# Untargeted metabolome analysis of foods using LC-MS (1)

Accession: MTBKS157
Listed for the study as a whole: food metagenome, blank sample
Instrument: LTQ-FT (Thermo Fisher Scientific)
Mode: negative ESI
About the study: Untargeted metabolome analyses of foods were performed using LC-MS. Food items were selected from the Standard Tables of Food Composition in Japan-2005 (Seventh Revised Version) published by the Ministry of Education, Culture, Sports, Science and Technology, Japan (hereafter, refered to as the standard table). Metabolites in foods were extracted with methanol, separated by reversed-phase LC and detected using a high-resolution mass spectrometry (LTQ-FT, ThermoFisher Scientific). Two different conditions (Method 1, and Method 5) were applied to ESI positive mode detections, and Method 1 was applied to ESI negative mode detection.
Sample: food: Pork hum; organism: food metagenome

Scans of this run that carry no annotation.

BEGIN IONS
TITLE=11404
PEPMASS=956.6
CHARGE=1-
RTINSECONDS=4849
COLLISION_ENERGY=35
328.4 12
476.5 27
478.3 6
511.1 32
518.6 7
776.4 28
806.0 12
846.3 12
859.1 5
876.5 100
897.6 52
909.4 9
910.7 6
938.6 10
940.1 5
END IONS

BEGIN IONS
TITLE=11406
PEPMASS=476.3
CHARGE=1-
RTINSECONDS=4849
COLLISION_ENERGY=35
279.3 100
END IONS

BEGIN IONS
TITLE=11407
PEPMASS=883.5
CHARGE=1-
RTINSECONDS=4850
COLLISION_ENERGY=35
255.4 4
311.4 2
329.2 100
391.4 10
465.3 32
553.4 14
571.5 13
627.4 36
645.5 3
721.5 11
END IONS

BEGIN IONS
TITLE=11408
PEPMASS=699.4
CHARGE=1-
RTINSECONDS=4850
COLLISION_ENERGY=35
397.2 7
415.3 2
653.2 100
END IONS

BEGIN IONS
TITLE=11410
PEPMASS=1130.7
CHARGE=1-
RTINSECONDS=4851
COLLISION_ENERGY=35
666.0 41
801.7 38
950.9 14
967.4 31
991.5 12
1069.4 100
1112.6 52
END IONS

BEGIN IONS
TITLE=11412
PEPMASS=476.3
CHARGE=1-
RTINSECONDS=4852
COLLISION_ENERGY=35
279.2 100
END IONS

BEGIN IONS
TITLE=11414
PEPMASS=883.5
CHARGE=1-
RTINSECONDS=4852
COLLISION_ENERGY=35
255.3 8
297.1 6
329.3 100
391.2 6
465.3 34
553.5 15
571.5 13
627.3 35
721.5 12
832.6 2
END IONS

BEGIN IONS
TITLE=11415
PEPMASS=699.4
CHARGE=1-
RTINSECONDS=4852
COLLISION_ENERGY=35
397.2 7
653.3 100
END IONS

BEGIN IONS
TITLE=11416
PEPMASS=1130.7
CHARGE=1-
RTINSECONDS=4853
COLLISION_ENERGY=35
327.4 30
653.0 9
676.3 18
1072.1 100
1086.3 44
END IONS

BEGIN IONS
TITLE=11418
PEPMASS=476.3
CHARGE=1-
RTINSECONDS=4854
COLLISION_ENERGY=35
279.3 100
END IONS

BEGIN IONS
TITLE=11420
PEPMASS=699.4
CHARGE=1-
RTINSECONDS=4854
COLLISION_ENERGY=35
397.1 4
398.2 3
617.4 2
653.3 100
654.2 68
END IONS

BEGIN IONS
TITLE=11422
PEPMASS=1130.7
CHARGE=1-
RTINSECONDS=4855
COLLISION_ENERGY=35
476.4 100
654.0 3
735.5 7
950.4 5
1025.2 3
1051.7 6
1111.8 4
END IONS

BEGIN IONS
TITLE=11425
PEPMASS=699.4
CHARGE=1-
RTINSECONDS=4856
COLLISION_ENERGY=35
397.2 4
653.2 100
654.3 34
END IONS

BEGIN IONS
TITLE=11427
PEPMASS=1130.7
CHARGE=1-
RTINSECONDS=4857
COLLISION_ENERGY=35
476.4 100
653.8 4
937.6 9
1050.9 3
1067.6 3
1109.7 11
END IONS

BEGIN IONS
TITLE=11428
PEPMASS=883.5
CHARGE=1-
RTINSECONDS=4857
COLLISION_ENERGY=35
255.3 7
294.3 3
297.2 4
329.3 100
330.3 88
331.2 15
391.3 8
392.3 7
465.3 40
466.3 41
467.3 6
553.3 21
554.3 16
571.4 11
572.5 13
573.5 2
627.4 28
628.3 46
629.4 6
646.5 4
704.8 2
721.6 6
722.6 21
723.7 5
825.4 4
833.4 5
END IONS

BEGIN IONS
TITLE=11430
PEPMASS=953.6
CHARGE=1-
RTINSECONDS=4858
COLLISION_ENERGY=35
279.2 15
366.2 5
414.4 3
434.6 5
436.6 4
447.5 4
476.4 100
627.4 11
640.1 7
646.8 6
668.8 2
726.4 4
742.6 3
796.5 3
863.6 4
872.5 7
884.8 22
893.5 3
908.8 3
926.2 2
934.5 6
END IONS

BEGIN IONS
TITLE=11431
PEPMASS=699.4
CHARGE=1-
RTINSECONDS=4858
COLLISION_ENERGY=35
397.3 7
415.2 2
653.3 100
654.4 54
END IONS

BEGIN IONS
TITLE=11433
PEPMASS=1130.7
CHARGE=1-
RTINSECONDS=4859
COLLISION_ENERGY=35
369.1 9
476.3 100
580.1 43
783.5 18
819.4 54
1067.2 42
1072.4 41
1111.8 11
1113.5 23
END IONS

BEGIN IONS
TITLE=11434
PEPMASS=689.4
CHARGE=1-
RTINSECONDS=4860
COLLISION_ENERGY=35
235.2 5
305.3 3
323.1 3
397.2 100
415.2 30
581.1 8
653.4 61
670.6 5
671.5 6
END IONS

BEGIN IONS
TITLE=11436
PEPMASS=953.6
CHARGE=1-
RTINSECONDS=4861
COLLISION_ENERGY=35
340.1 46
360.9 13
476.4 100
628.3 32
655.9 43
698.9 31
778.3 41
780.0 26
792.2 18
794.3 16
811.5 11
847.8 24
873.5 33
884.7 42
885.6 28
892.7 26
893.5 43
894.6 23
898.6 7
906.8 92
922.9 74
END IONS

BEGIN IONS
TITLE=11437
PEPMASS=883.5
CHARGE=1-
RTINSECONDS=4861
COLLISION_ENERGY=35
255.3 8
297.2 3
329.3 100
330.3 17
391.3 9
392.4 3
465.3 33
466.4 8
553.4 16
554.5 4
571.4 12
572.5 2
627.4 35
628.4 12
645.4 3
721.5 17
722.5 5
END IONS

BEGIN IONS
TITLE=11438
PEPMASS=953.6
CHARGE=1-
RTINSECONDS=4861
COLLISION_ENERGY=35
401.5 38
436.4 9
476.5 58
636.3 12
642.2 26
650.9 66
794.3 24
800.9 92
862.3 12
865.8 38
867.0 23
886.9 53
893.6 21
895.4 63
908.5 8
909.9 33
918.1 65
918.9 18
925.3 27
936.5 100
937.4 10
END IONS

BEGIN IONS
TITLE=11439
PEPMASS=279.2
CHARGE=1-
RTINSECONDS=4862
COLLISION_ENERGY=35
82.8 5
205.2 3
233.1 3
235.0 4
237.1 4
243.3 6
244.0 12
259.2 2
261.2 100
261.8 3
279.3 4
END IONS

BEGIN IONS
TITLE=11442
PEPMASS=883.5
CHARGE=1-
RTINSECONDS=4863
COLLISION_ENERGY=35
255.4 7
297.1 3
329.3 100
330.3 16
391.2 8
465.3 30
466.4 5
553.5 16
571.4 19
572.4 3
627.3 38
628.4 5
645.4 3
721.5 11
722.5 5
825.4 2
END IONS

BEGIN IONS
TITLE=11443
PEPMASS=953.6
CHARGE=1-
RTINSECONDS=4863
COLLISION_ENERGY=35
279.3 13
390.4 14
476.4 100
537.5 3
599.4 10
653.0 13
689.6 6
696.0 21
748.9 20
805.7 8
835.3 24
855.4 4
869.8 9
871.8 16
873.2 5
873.9 9
881.9 14
884.6 3
885.8 35
893.8 30
907.3 22
910.3 5
935.8 26
END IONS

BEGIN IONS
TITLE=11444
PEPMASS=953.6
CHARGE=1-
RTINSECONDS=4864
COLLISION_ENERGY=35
280.3 12
329.6 22
465.1 12
476.4 15
594.3 21
712.7 15
728.5 10
730.1 17
741.4 8
792.6 21
795.6 23
873.5 16
895.4 100
896.2 4
897.7 12
914.7 7
END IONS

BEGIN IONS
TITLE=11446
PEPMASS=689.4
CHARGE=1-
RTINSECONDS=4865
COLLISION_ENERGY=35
235.0 7
255.3 5
273.1 3
287.0 4
305.0 6
325.3 4
397.2 100
415.2 29
545.2 2
581.1 8
628.9 2
644.5 2
653.3 49
670.4 5
674.0 2
END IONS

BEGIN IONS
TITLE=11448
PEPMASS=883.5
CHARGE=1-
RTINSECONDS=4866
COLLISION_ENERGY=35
255.3 9
297.1 2
315.2 3
329.3 100
330.4 16
391.3 9
465.2 36
466.4 7
553.4 18
554.5 2
571.4 18
572.4 5
627.4 40
628.4 9
721.5 14
722.5 4
END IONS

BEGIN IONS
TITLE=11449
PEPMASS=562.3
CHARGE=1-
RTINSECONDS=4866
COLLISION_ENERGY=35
502.3 100
END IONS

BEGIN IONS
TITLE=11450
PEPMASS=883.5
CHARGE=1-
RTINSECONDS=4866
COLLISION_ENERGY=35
255.1 6
256.4 3
294.3 3
297.2 3
311.2 3
329.3 100
330.3 87
331.3 10
391.2 10
392.3 4
393.4 2
465.3 30
466.4 24
467.3 4
553.5 9
554.5 13
555.5 4
571.6 14
572.5 11
573.5 6
627.3 27
628.4 40
629.5 7
647.2 4
704.5 2
721.9 9
722.7 21
723.6 4
726.6 2
825.5 3
826.6 7
832.6 2
END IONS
